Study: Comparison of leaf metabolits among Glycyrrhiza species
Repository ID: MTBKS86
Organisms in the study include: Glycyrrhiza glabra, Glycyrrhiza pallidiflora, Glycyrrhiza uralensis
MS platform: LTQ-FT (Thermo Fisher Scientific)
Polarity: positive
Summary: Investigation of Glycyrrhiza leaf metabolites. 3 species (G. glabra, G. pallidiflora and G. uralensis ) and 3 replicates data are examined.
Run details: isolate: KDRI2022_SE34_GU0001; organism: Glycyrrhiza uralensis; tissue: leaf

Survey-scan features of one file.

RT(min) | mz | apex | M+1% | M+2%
20.57 | 379.039 | 2.4e4 | - | -
20.57 | 783.094 | 1.9e4 | 33 | -
20.59 | 767.129 | 9.8e4 | 29 | 8
20.59 | 373.077 | 8.8e4 | 17 | -
20.59 | 395.048 | 4.6e4 | - | -
20.59 | 762.173 | 4.5e4 | - | -
20.59 | 395.055 | 3.6e4 | - | -
20.59 | 392.050 | 2.7e4 | 26 | -
20.59 | 981.351 | 2.1e4 | 40 | -
20.59 | 767.089 | 1.9e4 | 33 | -
20.59 | 373.067 | 1.7e4 | - | -
20.63 | 390.093 | 2.9e4 | - | -
20.63 | 690.225 | 2.3e4 | 30 | -
20.63 | 595.145 | 2.3e4 | 39 | -
20.63 | 390.099 | 2.0e4 | - | -
20.63 | 789.209 | 1.6e4 | - | -
20.63 | 469.354 | 1.6e4 | 38 | -
20.65 | 695.180 | 2.9e4 | 21 | -
20.65 | 323.110 | 2.2e4 | - | -
20.65 | 318.155 | 1.9e4 | - | -
20.65 | 311.995 | 1.6e4 | - | -
20.71 | 235.181 | 9.2e4 | - | -
20.71 | 763.177 | 1.8e4 | - | -
20.71 | 436.085 | 1.6e4 | - | -
20.74 | 309.998 | 3.6e4 | - | -
20.74 | 751.134 | 2.4e4 | 33 | -
20.79 | 271.188 | 2.3e4 | - | -
20.86 | 757.219 | 5.0e4 | 23 | -
20.86 | 205.094 | 4.2e4 | 20 | -
20.88 | 577.144 | 1.8e4 | 29 | -
20.88 | 625.177 | 1.7e4 | - | -
20.91 | 561.172 | 8.3e4 | 24 | -
20.91 | 249.160 | 2.7e4 | - | -
20.91 | 829.268 | 1.6e4 | - | -
20.93 | 205.094 | 6.9e4 | 13 | -
20.93 | 409.187 | 5.4e4 | - | -
20.93 | 246.124 | 2.6e4 | - | -
20.93 | 205.099 | 2.4e4 | - | -
20.93 | 377.041 | 2.2e4 | - | -
20.96 | 391.158 | 3.5e4 | - | -
20.96 | 573.244 | 2.9e4 | 24 | -
20.99 | 386.202 | 4.3e4 | - | -
20.99 | 1087.300 | 2.6e4 | 62 | -
20.99 | 607.265 | 1.5e4 | - | -
21.01 | 235.181 | 7.2e4 | - | -
21.01 | 591.182 | 3.6e4 | - | -
21.01 | 413.142 | 1.6e4 | - | -
21.15 | 387.092 | 1.9e4 | - | -
21.15 | 811.921 | 1.7e4 | - | -
21.15 | 449.586 | 1.7e4 | - | -
21.19 | 592.119 | 4.9e4 | 46 | -
21.19 | 380.032 | 4.6e4 | 27 | -
21.19 | 652.119 | 4.3e4 | - | -
21.19 | 617.110 | 4.3e4 | 18 | -
21.19 | 897.163 | 3.9e4 | 44 | 15
21.19 | 611.140 | 2.1e4 | 47 | -
21.19 | 657.098 | 1.8e4 | - | -
21.19 | 372.067 | 1.5e4 | - | -
21.22 | 467.189 | 8.6e4 | 17 | -
21.22 | 883.210 | 8.5e4 | 49 | 14
21.22 | 462.234 | 5.3e4 | 20 | -
21.22 | 308.001 | 5.2e4 | - | -
21.22 | 883.191 | 2.7e4 | 43 | -
21.22 | 883.159 | 2.1e4 | 53 | 20
21.22 | 905.192 | 2.0e4 | 41 | -
21.25 | 448.194 | 4.5e4 | 17 | -
21.29 | 411.090 | 1.5e4 | - | -
21.32 | 379.064 | 6.4e4 | 17 | -
21.32 | 627.121 | 4.7e4 | 45 | -
21.32 | 357.082 | 4.7e4 | - | -
21.32 | 484.087 | 4.2e4 | 48 | -
21.32 | 374.108 | 3.8e4 | - | -
21.32 | 309.998 | 3.8e4 | - | -
21.32 | 765.149 | 3.2e4 | 23 | -
21.32 | 377.042 | 3.1e4 | - | -
21.32 | 735.139 | 2.3e4 | 33 | -
21.32 | 361.566 | 1.8e4 | - | -
21.32 | 789.210 | 1.8e4 | - | -
21.32 | 347.076 | 1.8e4 | - | -
21.32 | 499.092 | 1.7e4 | - | -
21.36 | 409.074 | 6.4e4 | 21 | -
21.36 | 380.032 | 4.7e4 | - | -
21.36 | 404.119 | 4.4e4 | 16 | -
21.36 | 643.151 | 4.1e4 | 28 | -
21.36 | 387.093 | 3.3e4 | 13 | -
21.36 | 665.133 | 1.9e4 | - | -
21.36 | 646.198 | 1.6e4 | - | -
21.51 | 327.108 | 2.4e4 | - | -
21.51 | 721.130 | 1.7e4 | - | -
21.54 | 737.161 | 3.2e4 | 47 | -
21.54 | 309.998 | 2.9e4 | - | -
21.54 | 452.087 | 2.1e4 | - | -
21.64 | 875.211 | 8.3e4 | 43 | 17
21.64 | 897.192 | 4.5e4 | 39 | 21
21.64 | 875.193 | 3.0e4 | 51 | -
21.64 | 875.160 | 2.7e4 | 37 | -
21.64 | 305.157 | 2.6e4 | - | -
21.71 | 235.181 | 8.8e4 | 7 | -
21.71 | 387.126 | 1.7e4 | - | -
21.71 | 467.189 | 1.6e4 | - | -
